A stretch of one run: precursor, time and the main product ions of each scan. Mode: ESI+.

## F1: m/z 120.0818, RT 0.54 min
[89.038,8]
[91.054,31]
[92.058,11]
[93.064,18]
[101.914,12]
[102.048,21]
[102.090,9]
[102.928,7]
[103.054,100]
[103.945,4]
[104.059,32]
[104.934,6]
[106.064,8]
[117.059,9]
[118.064,22]
[120.082,23]

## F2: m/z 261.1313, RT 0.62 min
[48.961,7]
[98.060,7]
[110.972,8]
[116.074,7]
[123.092,7]
[129.062,7]
[135.030,8]
[135.072,14]
[136.968,7]
[141.107,7]
[143.086,7]
[148.132,7]
[175.126,10]
[178.142,8]
[194.933,7]
[208.140,7]
[218.998,7]
[261.131,100]

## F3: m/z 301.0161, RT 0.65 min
[107.060,11]
[108.068,28]
[110.071,4]
[129.103,4]
[158.077,5]
[169.063,8]
[175.117,5]
[185.082,49]
[186.089,100]
[187.093,15]
[204.032,23]
[205.035,5]
[206.030,5]
[219.043,9]
[220.051,5]
[221.058,51]
[222.061,6]
[223.057,14]

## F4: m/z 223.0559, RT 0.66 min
[97.029,11]
[107.061,56]
[108.069,46]
[109.078,12]
[127.103,10]
[129.103,12]
[142.984,12]
[146.071,14]
[159.080,15]
[166.084,11]
[168.055,17]
[179.084,11]
[185.083,72]
[186.089,100]
[187.092,16]
[213.122,12]
[221.061,32]
[223.057,13]

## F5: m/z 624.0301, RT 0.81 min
[289.946,2]
[290.927,1]
[329.956,1]
[331.953,2]
[351.960,1]
[393.968,4]
[413.977,3]
[415.975,3]
[455.988,4]
[457.985,1]
[475.994,5]
[477.986,5]
[478.991,2]
[540.005,15]
[541.008,2]
[558.016,6]
[622.029,100]
[624.031,3]

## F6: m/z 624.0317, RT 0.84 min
[206.971,1]
[289.942,2]
[290.928,1]
[331.952,2]
[333.949,1]
[353.955,1]
[393.970,4]
[413.978,3]
[415.973,3]
[455.988,4]
[457.985,1]
[475.993,4]
[477.988,6]
[540.006,14]
[541.007,2]
[558.019,5]
[622.029,100]
[624.030,3]

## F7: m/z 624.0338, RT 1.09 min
[269.937,1]
[289.941,1]
[329.958,1]
[331.954,2]
[351.962,1]
[353.955,2]
[393.969,4]
[413.976,2]
[415.971,2]
[455.987,4]
[475.993,4]
[477.990,6]
[540.005,13]
[541.003,2]
[558.016,5]
[559.017,1]
[622.029,100]
[624.031,3]

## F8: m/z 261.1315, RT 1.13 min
[91.056,13]
[110.067,11]
[114.095,10]
[117.078,11]
[128.972,10]
[153.099,10]
[163.057,10]
[169.071,10]
[173.088,11]
[185.100,16]
[189.012,11]
[198.936,9]
[202.852,10]
[215.926,10]
[244.112,9]
[246.026,10]
[251.153,10]
[261.133,100]

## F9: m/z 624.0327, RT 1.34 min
[269.938,1]
[289.945,1]
[331.954,2]
[333.953,1]
[351.959,2]
[393.971,4]
[413.976,2]
[415.972,3]
[455.987,3]
[457.984,2]
[475.992,4]
[477.989,6]
[540.006,13]
[541.007,2]
[558.017,5]
[559.019,1]
[622.029,100]
[624.032,3]

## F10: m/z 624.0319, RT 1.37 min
[289.943,1]
[290.925,1]
[331.953,2]
[351.959,2]
[353.955,1]
[393.971,4]
[413.976,2]
[415.971,3]
[455.986,4]
[457.982,1]
[475.992,4]
[477.989,7]
[478.991,1]
[540.004,14]
[541.005,2]
[558.015,5]
[622.029,100]
[624.033,2]

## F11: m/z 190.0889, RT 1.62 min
[96.994,11]
[98.960,10]
[105.975,19]
[114.971,10]
[118.055,10]
[118.066,10]
[119.047,14]
[119.965,11]
[128.051,11]
[128.942,12]
[141.978,10]
[144.041,10]
[144.089,10]
[146.059,100]
[149.939,11]
[149.977,10]
[155.970,10]
[176.903,12]

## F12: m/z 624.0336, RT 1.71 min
[331.952,3]
[351.960,1]
[393.971,4]
[413.976,3]
[415.972,2]
[455.986,4]
[457.985,1]
[475.992,4]
[477.989,5]
[540.006,15]
[541.008,2]
[558.016,5]
[622.029,100]
[624.031,3]

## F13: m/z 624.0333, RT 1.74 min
[289.943,2]
[311.948,1]
[331.955,2]
[351.958,2]
[393.972,4]
[413.977,2]
[415.972,3]
[455.987,3]
[475.993,4]
[477.988,7]
[540.005,14]
[541.008,2]
[558.016,5]
[622.029,100]
[624.035,4]

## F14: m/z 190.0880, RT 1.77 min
[90.903,8]
[91.057,10]
[97.938,7]
[105.960,7]
[106.067,15]
[117.061,8]
[118.065,22]
[119.049,7]
[120.081,8]
[122.962,7]
[127.022,8]
[128.051,7]
[144.958,7]
[145.927,8]
[146.060,100]
[148.972,8]
[154.999,9]
[167.967,8]

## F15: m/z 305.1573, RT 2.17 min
[103.855,6]
[110.069,6]
[112.087,10]
[129.097,7]
[148.046,7]
[174.081,6]
[175.142,7]
[187.088,7]
[189.166,9]
[190.943,7]
[213.055,7]
[227.186,7]
[231.188,7]
[245.914,7]
[250.288,9]
[256.171,7]
[257.911,7]
[305.156,100]

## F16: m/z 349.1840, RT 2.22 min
[110.072,17]
[141.068,11]
[143.114,16]
[148.081,14]
[152.057,11]
[182.086,11]
[184.017,12]
[191.100,12]
[212.989,12]
[214.101,11]
[228.071,11]
[249.989,17]
[254.922,11]
[263.941,11]
[265.166,11]
[285.092,16]
[285.204,11]
[349.182,100]

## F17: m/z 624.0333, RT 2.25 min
[269.938,1]
[289.943,2]
[290.929,1]
[331.953,3]
[351.958,2]
[353.957,1]
[393.969,4]
[413.977,3]
[415.973,3]
[455.986,3]
[457.982,1]
[475.994,3]
[477.989,7]
[540.006,14]
[541.008,2]
[558.015,5]
[622.029,100]
[624.034,3]

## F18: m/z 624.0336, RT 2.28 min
[269.934,1]
[287.949,2]
[331.955,2]
[351.960,2]
[353.956,1]
[393.971,4]
[395.967,1]
[413.976,2]
[415.972,2]
[455.986,3]
[457.982,1]
[475.992,3]
[477.988,7]
[540.004,15]
[541.008,2]
[558.016,5]
[622.029,100]
[624.030,3]

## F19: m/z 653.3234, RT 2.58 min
[120.078,14]
[121.086,14]
[152.057,48]
[158.087,20]
[175.066,12]
[191.122,17]
[249.160,12]
[259.146,13]
[276.165,18]
[288.038,15]
[359.162,14]
[406.158,16]
[433.222,16]
[577.310,14]
[609.301,15]
[611.295,13]
[622.031,15]
[653.322,100]

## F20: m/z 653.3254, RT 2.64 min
[120.081,19]
[152.058,32]
[158.094,22]
[175.118,17]
[240.131,13]
[259.104,31]
[259.133,16]
[277.132,18]
[304.167,17]
[323.022,15]
[350.159,13]
[386.030,15]
[484.388,13]
[507.508,13]
[564.827,13]
[568.276,18]
[635.297,15]
[653.324,100]

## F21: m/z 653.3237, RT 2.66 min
[110.072,10]
[120.081,22]
[121.091,8]
[136.074,9]
[152.055,13]
[175.118,10]
[185.092,9]
[259.109,16]
[259.139,12]
[277.118,8]
[299.142,8]
[332.166,9]
[377.225,8]
[507.249,15]
[600.270,9]
[601.915,8]
[636.309,14]
[653.322,100]

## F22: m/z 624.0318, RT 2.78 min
[289.940,1]
[290.928,1]
[331.955,2]
[351.959,2]
[373.964,1]
[393.971,4]
[413.975,3]
[415.971,2]
[455.990,3]
[457.981,2]
[475.994,4]
[477.988,6]
[540.006,16]
[541.008,2]
[558.016,6]
[622.029,100]
[624.032,3]

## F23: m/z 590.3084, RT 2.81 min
[102.052,35]
[129.069,28]
[129.102,100]
[130.102,30]
[147.115,39]
[167.083,30]
[183.146,34]
[185.133,31]
[195.075,28]
[203.104,25]
[213.088,30]
[226.121,27]
[230.111,35]
[231.094,32]
[240.098,30]
[240.135,36]
[258.143,26]
[313.189,27]

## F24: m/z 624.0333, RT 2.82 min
[269.938,1]
[289.944,1]
[291.939,1]
[331.954,2]
[333.950,1]
[351.960,2]
[391.976,1]
[393.971,4]
[413.977,3]
[415.972,2]
[455.987,3]
[475.992,4]
[477.989,7]
[540.006,17]
[541.007,2]
[558.014,5]
[622.029,100]
[624.031,3]

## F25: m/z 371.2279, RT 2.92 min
[93.049,21]
[110.070,24]
[112.059,17]
[112.090,22]
[129.101,25]
[133.086,100]
[136.078,21]
[143.114,25]
[147.110,30]
[177.114,53]
[178.132,20]
[181.052,22]
[212.097,25]
[218.102,21]
[221.134,23]
[237.142,18]
[297.166,25]
[341.244,21]

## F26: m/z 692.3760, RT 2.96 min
[102.057,40]
[115.087,23]
[141.099,24]
[152.057,19]
[167.078,22]
[169.096,93]
[195.085,19]
[213.084,20]
[215.144,22]
[241.083,22]
[259.093,22]
[311.172,27]
[342.130,100]
[343.121,28]
[360.139,24]
[413.165,56]
[471.331,24]
[540.000,19]

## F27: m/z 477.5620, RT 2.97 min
[102.057,36]
[110.072,72]
[136.075,100]
[155.079,33]
[173.093,48]
[175.118,65]
[209.103,36]
[227.099,37]
[243.136,33]
[248.113,38]
[266.125,89]
[269.124,43]
[270.128,36]
[287.137,40]
[304.162,47]
[338.160,34]
[394.183,32]
[417.246,92]

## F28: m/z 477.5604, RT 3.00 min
[110.072,100]
[120.079,35]
[126.059,30]
[129.064,24]
[129.104,30]
[136.075,71]
[169.137,24]
[173.092,52]
[175.119,39]
[201.088,41]
[209.099,48]
[240.092,26]
[243.150,23]
[258.108,25]
[266.125,57]
[269.122,26]
[304.167,37]
[337.163,25]

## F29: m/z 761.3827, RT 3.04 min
[152.056,24]
[169.096,43]
[209.103,24]
[213.083,28]
[240.135,55]
[266.150,27]
[311.162,29]
[342.130,100]
[343.133,32]
[360.140,43]
[413.167,66]
[426.234,30]
[431.176,39]
[432.175,28]
[444.245,34]
[541.291,85]
[542.301,37]
[612.332,54]

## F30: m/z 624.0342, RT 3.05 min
[269.935,1]
[287.947,1]
[290.927,1]
[311.947,1]
[331.955,2]
[351.962,2]
[393.972,4]
[395.969,1]
[413.976,3]
[415.972,3]
[455.988,3]
[475.993,4]
[477.989,6]
[540.005,14]
[541.011,2]
[558.018,5]
[622.029,100]
[624.032,2]

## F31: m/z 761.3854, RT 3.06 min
[141.100,21]
[155.080,16]
[169.097,23]
[213.086,31]
[240.135,30]
[241.085,38]
[311.170,27]
[324.117,22]
[342.126,100]
[360.138,16]
[365.187,15]
[413.166,45]
[431.173,19]
[444.236,16]
[528.226,17]
[541.297,29]
[545.806,20]
[612.336,23]

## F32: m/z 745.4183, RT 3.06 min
[110.071,17]
[131.021,10]
[147.078,12]
[186.075,9]
[211.152,9]
[227.102,11]
[248.121,12]
[253.170,28]
[254.172,10]
[259.087,13]
[382.212,11]
[421.204,9]
[481.265,8]
[570.724,12]
[640.243,9]
[664.037,10]
[743.322,9]
[745.420,100]

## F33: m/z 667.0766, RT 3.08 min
[110.071,16]
[129.102,100]
[130.052,17]
[152.055,22]
[173.129,44]
[201.123,44]
[212.111,19]
[242.185,18]
[244.094,15]
[253.089,19]
[256.098,16]
[258.145,15]
[275.123,25]
[358.153,20]
[368.113,16]
[379.705,16]
[515.685,16]
[622.028,48]

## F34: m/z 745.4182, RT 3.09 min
[129.106,15]
[183.151,11]
[212.105,11]
[248.120,14]
[253.162,15]
[254.163,11]
[313.195,11]
[371.247,12]
[453.287,12]
[482.195,11]
[513.337,12]
[558.910,11]
[617.355,11]
[644.848,11]
[649.901,11]
[655.278,10]
[701.396,12]
[745.416,100]

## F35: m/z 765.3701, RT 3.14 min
[110.071,84]
[157.098,19]
[164.117,15]
[175.120,31]
[181.107,15]
[209.103,27]
[266.122,27]
[337.197,55]
[338.204,20]
[365.191,43]
[436.228,29]
[488.278,19]
[623.293,16]
[651.803,20]
[652.311,35]
[687.323,15]
[745.383,24]
[765.368,100]

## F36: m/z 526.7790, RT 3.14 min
[110.073,28]
[120.083,30]
[129.102,100]
[136.075,52]
[167.081,31]
[175.119,35]
[185.127,32]
[187.140,36]
[197.130,38]
[198.088,34]
[201.122,33]
[215.138,30]
[216.102,31]
[240.133,27]
[244.134,32]
[258.144,30]
[272.171,31]
[320.128,36]

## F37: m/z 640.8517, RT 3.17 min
[110.071,42]
[129.101,58]
[130.081,15]
[136.063,23]
[143.082,22]
[155.082,23]
[159.113,100]
[167.091,21]
[169.100,24]
[173.092,20]
[187.107,23]
[200.143,17]
[201.084,49]
[217.086,16]
[226.150,16]
[259.145,15]
[272.124,17]
[342.175,17]

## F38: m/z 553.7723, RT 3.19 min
[102.055,39]
[104.053,24]
[110.073,29]
[129.102,100]
[136.076,43]
[173.128,25]
[189.084,26]
[195.115,27]
[219.081,26]
[221.089,26]
[230.108,25]
[230.153,36]
[241.081,29]
[245.079,28]
[256.165,38]
[358.133,26]
[376.121,25]
[435.175,30]

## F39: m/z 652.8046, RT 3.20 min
[110.072,31]
[129.103,100]
[141.100,27]
[147.110,37]
[152.056,28]
[213.090,42]
[226.123,43]
[240.134,41]
[258.148,27]
[276.161,42]
[288.039,31]
[314.175,26]
[321.156,38]
[344.129,38]
[415.153,27]
[500.297,30]
[544.206,29]
[652.805,68]

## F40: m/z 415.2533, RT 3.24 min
[115.088,21]
[120.081,69]
[127.086,21]
[129.102,59]
[130.064,29]
[130.086,22]
[133.087,100]
[136.076,30]
[141.103,23]
[143.118,21]
[169.133,21]
[177.111,81]
[201.121,20]
[215.117,36]
[254.164,25]
[257.164,24]
[272.135,32]
[288.206,21]

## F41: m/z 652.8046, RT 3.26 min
[102.054,14]
[110.071,16]
[129.102,100]
[130.103,14]
[152.056,21]
[185.092,16]
[199.107,14]
[213.087,22]
[226.120,41]
[243.139,15]
[244.129,30]
[258.145,35]
[276.153,26]
[344.126,25]
[389.238,21]
[415.161,35]
[544.204,14]
[652.806,26]

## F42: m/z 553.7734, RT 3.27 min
[102.056,33]
[104.053,22]
[129.103,100]
[136.075,31]
[155.079,22]
[159.076,22]
[161.097,21]
[171.077,22]
[181.063,29]
[213.089,22]
[217.080,22]
[219.079,30]
[227.067,41]
[230.149,22]
[243.099,25]
[245.076,60]
[316.109,35]
[358.120,39]

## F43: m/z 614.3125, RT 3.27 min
[129.101,44]
[131.117,100]
[173.091,58]
[183.075,47]
[193.100,34]
[200.104,43]
[208.097,49]
[211.145,33]
[218.151,68]
[225.125,83]
[228.168,37]
[242.150,99]
[313.183,44]
[328.196,34]
[329.187,36]
[339.202,71]
[556.346,100]
[557.349,34]

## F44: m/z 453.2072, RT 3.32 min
[110.072,40]
[120.080,48]
[129.104,75]
[130.107,34]
[136.074,34]
[147.115,31]
[167.080,39]
[169.097,41]
[187.110,48]
[189.085,36]
[198.124,32]
[211.146,30]
[243.146,36]
[244.167,35]
[262.138,35]
[281.194,47]
[398.271,33]
[453.206,100]

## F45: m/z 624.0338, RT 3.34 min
[289.944,2]
[290.930,1]
[291.937,1]
[329.960,1]
[331.955,2]
[351.959,1]
[393.969,4]
[413.976,2]
[415.971,2]
[455.987,3]
[475.993,3]
[477.988,7]
[478.992,1]
[540.006,14]
[541.007,2]
[558.017,5]
[622.029,100]
[624.034,3]

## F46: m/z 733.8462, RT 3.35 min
[110.070,9]
[147.111,10]
[171.077,13]
[187.070,11]
[217.083,11]
[227.066,47]
[228.073,14]
[245.078,23]
[248.157,14]
[258.109,9]
[288.120,16]
[316.113,100]
[317.117,25]
[349.206,23]
[387.149,39]
[388.151,17]
[520.180,10]
[591.342,11]

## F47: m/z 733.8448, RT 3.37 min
[110.076,10]
[129.102,15]
[155.080,13]
[215.104,17]
[226.151,11]
[227.066,43]
[245.075,37]
[248.164,17]
[258.109,13]
[286.105,11]
[288.118,26]
[316.113,100]
[341.152,12]
[349.206,30]
[387.150,69]
[388.151,17]
[486.222,11]
[502.177,20]

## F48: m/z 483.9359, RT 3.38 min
[110.070,67]
[129.102,79]
[136.076,33]
[141.067,23]
[156.078,52]
[157.094,29]
[171.110,33]
[171.149,100]
[186.089,38]
[199.145,34]
[200.143,24]
[209.101,25]
[228.132,48]
[257.125,26]
[266.161,48]
[337.195,23]
[396.188,25]
[447.241,24]

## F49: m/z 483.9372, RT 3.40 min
[110.071,100]
[120.082,21]
[127.087,23]
[129.065,19]
[129.102,56]
[136.077,20]
[155.082,26]
[156.076,64]
[157.098,25]
[158.095,23]
[171.149,79]
[186.088,38]
[187.099,17]
[228.134,31]
[266.159,19]
[319.143,28]
[481.260,81]
[482.265,36]

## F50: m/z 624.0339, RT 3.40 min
[289.943,1]
[290.924,1]
[331.953,2]
[351.960,1]
[353.955,1]
[393.969,4]
[413.974,2]
[415.970,3]
[455.985,4]
[457.983,1]
[475.993,4]
[477.989,6]
[478.990,1]
[540.004,14]
[541.009,3]
[558.014,5]
[622.029,100]
[624.032,2]

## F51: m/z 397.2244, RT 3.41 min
[110.071,22]
[120.081,100]
[129.102,42]
[130.085,29]
[136.077,15]
[147.114,25]
[171.111,25]
[173.127,24]
[181.096,35]
[183.114,12]
[201.122,13]
[207.112,24]
[230.148,23]
[248.162,25]
[249.169,20]
[282.147,11]
[325.159,14]
[349.204,14]

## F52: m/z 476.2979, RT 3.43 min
[102.051,20]
[110.069,23]
[115.085,19]
[116.069,24]
[129.099,31]
[133.084,100]
[134.084,27]
[136.071,64]
[147.109,21]
[170.061,20]
[173.124,19]
[176.118,20]
[177.110,69]
[187.105,28]
[221.133,22]
[283.167,20]
[415.248,19]
[459.270,28]

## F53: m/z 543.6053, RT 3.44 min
[116.067,16]
[127.048,31]
[129.100,49]
[145.058,20]
[147.110,14]
[173.052,16]
[185.089,29]
[201.120,30]
[213.084,79]
[226.152,100]
[227.156,20]
[240.130,16]
[246.177,27]
[284.120,69]
[325.217,14]
[355.189,18]
[383.185,18]
[471.321,40]

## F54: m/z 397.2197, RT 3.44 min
[110.069,22]
[120.079,100]
[121.083,18]
[129.100,46]
[130.084,28]
[144.078,18]
[147.110,51]
[162.088,17]
[171.110,49]
[175.106,29]
[181.094,49]
[185.090,25]
[199.106,18]
[207.109,65]
[230.146,21]
[248.157,59]
[282.141,35]
[349.200,39]

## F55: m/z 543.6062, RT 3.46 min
[116.069,24]
[127.047,24]
[129.099,55]
[147.111,19]
[171.074,20]
[173.054,32]
[185.088,46]
[201.119,35]
[213.083,93]
[226.151,100]
[227.154,17]
[246.176,23]
[284.119,98]
[286.133,25]
[303.106,19]
[355.193,19]
[383.187,21]
[471.322,38]

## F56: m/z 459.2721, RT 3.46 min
[89.056,30]
[110.068,71]
[120.078,53]
[129.100,50]
[130.085,48]
[131.068,31]
[133.083,100]
[136.072,65]
[169.090,35]
[175.119,44]
[177.110,52]
[183.106,30]
[183.147,32]
[187.106,33]
[191.113,32]
[235.106,34]
[284.170,31]
[351.191,32]

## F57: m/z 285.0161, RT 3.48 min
[92.048,17]
[93.053,3]
[108.042,96]
[109.046,7]
[110.070,3]
[130.015,20]
[131.018,2]
[132.011,9]
[155.915,1]
[156.009,100]
[157.011,8]
[158.005,7]
[170.075,2]
[184.071,2]
[185.086,2]
[191.956,2]
[219.038,3]
[285.014,2]

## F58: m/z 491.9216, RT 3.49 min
[102.053,14]
[129.100,58]
[130.083,14]
[147.110,21]
[186.121,18]
[187.104,27]
[226.150,18]
[244.162,100]
[245.163,27]
[272.082,14]
[283.134,15]
[290.092,15]
[301.146,13]
[302.130,14]
[357.240,22]
[389.160,15]
[396.218,16]
[414.227,26]

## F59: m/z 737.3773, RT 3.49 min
[129.100,73]
[147.110,12]
[169.095,13]
[183.150,13]
[186.119,11]
[196.107,15]
[226.152,14]
[244.161,100]
[245.166,13]
[283.137,20]
[301.144,22]
[357.241,18]
[396.211,13]
[414.225,41]
[488.154,11]
[513.291,18]
[514.283,15]
[737.370,31]

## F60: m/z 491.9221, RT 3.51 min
[129.100,79]
[130.082,13]
[147.110,24]
[157.056,19]
[186.120,23]
[187.105,18]
[199.067,13]
[226.153,16]
[244.161,100]
[245.164,14]
[272.081,25]
[283.134,23]
[290.093,28]
[301.144,18]
[357.244,16]
[370.164,14]
[396.218,29]
[414.227,31]

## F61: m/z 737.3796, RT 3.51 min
[129.099,70]
[183.147,20]
[186.119,33]
[196.108,19]
[197.161,26]
[226.154,17]
[244.160,100]
[283.134,24]
[301.146,66]
[396.216,27]
[400.212,15]
[414.226,50]
[415.229,25]
[456.305,17]
[513.289,29]
[605.227,23]
[729.369,23]
[737.382,42]

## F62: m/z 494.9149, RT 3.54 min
[102.054,23]
[110.068,57]
[120.079,42]
[129.100,100]
[130.084,31]
[136.073,23]
[141.100,43]
[147.109,25]
[155.077,31]
[157.056,21]
[169.093,53]
[173.090,31]
[209.097,46]
[217.082,24]
[226.150,31]
[244.162,99]
[245.162,27]
[414.229,36]

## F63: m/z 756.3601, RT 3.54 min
[110.069,35]
[129.100,100]
[147.108,40]
[171.073,27]
[187.139,88]
[219.077,27]
[230.146,39]
[243.095,36]
[244.163,27]
[245.074,43]
[261.085,36]
[301.182,28]
[310.168,63]
[339.144,27]
[341.214,41]
[358.119,70]
[618.199,27]
[756.367,61]

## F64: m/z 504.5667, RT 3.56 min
[102.051,36]
[110.067,23]
[120.078,20]
[129.097,100]
[130.081,26]
[136.070,30]
[147.106,18]
[171.071,25]
[173.086,15]
[181.055,14]
[187.136,25]
[199.065,19]
[217.074,21]
[219.073,29]
[230.141,20]
[245.069,19]
[310.167,19]
[424.205,17]

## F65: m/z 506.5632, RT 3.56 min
[102.051,37]
[110.067,30]
[120.077,20]
[129.097,100]
[130.082,22]
[136.071,30]
[147.108,21]
[171.070,20]
[187.138,46]
[197.120,20]
[199.064,22]
[215.131,21]
[217.076,23]
[219.072,28]
[230.140,24]
[245.068,26]
[250.108,20]
[301.173,24]

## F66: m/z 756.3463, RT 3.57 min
[110.067,40]
[129.097,66]
[130.081,24]
[143.113,18]
[147.108,20]
[167.076,16]
[169.125,19]
[187.136,100]
[188.139,19]
[199.066,16]
[215.131,31]
[240.127,20]
[244.121,24]
[244.158,19]
[301.174,20]
[341.209,27]
[410.166,15]
[756.351,24]

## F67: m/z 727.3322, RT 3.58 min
[101.067,37]
[102.051,54]
[129.097,100]
[130.083,45]
[131.113,45]
[147.109,42]
[181.092,58]
[183.142,37]
[209.084,58]
[218.144,68]
[242.145,60]
[313.177,36]
[339.188,41]
[346.194,74]
[450.209,54]
[556.321,90]
[671.349,46]
[727.329,69]

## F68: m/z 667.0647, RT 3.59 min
[129.098,100]
[143.113,62]
[144.060,31]
[159.071,34]
[171.071,30]
[187.065,62]
[189.083,39]
[201.115,49]
[215.094,32]
[217.074,56]
[226.111,30]
[227.058,98]
[245.068,47]
[247.116,33]
[258.096,49]
[288.106,48]
[316.100,73]
[622.004,33]

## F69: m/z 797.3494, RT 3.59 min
[129.097,100]
[131.113,12]
[156.006,23]
[183.141,18]
[213.077,21]
[213.116,13]
[225.117,15]
[226.111,26]
[242.142,39]
[244.119,12]
[258.137,16]
[276.137,14]
[285.008,21]
[339.187,14]
[344.112,12]
[355.148,13]
[533.239,16]
[594.784,17]

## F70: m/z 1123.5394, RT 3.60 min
[129.098,100]
[130.088,12]
[213.081,13]
[213.117,14]
[226.110,40]
[227.059,15]
[244.120,24]
[287.006,16]
[340.190,12]
[355.145,12]
[373.155,15]
[387.184,17]
[470.204,12]
[602.258,17]
[776.325,12]
[822.346,15]
[1042.468,12]
[1123.550,15]

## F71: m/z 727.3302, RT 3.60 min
[102.050,45]
[129.099,100]
[183.142,41]
[199.100,43]
[209.084,79]
[211.136,55]
[218.139,78]
[226.110,41]
[240.130,37]
[242.139,53]
[285.007,42]
[294.171,56]
[313.174,48]
[328.181,46]
[339.188,96]
[450.216,62]
[556.320,76]
[557.336,38]

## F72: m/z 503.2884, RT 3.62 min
[102.052,30]
[110.067,57]
[120.076,35]
[129.097,100]
[130.082,23]
[133.081,69]
[136.070,38]
[141.095,27]
[171.071,26]
[186.118,22]
[187.138,85]
[201.112,24]
[213.082,23]
[240.121,24]
[244.157,25]
[267.104,22]
[301.177,35]
[311.134,22]

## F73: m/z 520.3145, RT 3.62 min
[102.053,13]
[110.067,20]
[112.081,13]
[129.097,24]
[133.082,100]
[136.068,36]
[155.072,13]
[169.127,12]
[175.089,14]
[177.105,58]
[201.122,13]
[221.128,22]
[229.106,12]
[244.119,13]
[251.138,13]
[349.160,12]
[503.292,16]
[504.288,14]

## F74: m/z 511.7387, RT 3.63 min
[110.067,41]
[120.077,14]
[129.098,44]
[130.060,15]
[132.076,19]
[136.071,47]
[157.127,15]
[158.086,14]
[159.087,100]
[160.089,20]
[173.089,13]
[175.113,38]
[201.082,14]
[209.097,16]
[226.114,13]
[304.152,29]
[417.229,20]
[488.268,41]

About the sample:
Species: Homo sapiens
Mass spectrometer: maXis
Material: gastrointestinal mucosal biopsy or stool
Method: aqueous extract, maXis
Title: Human dataset
Repository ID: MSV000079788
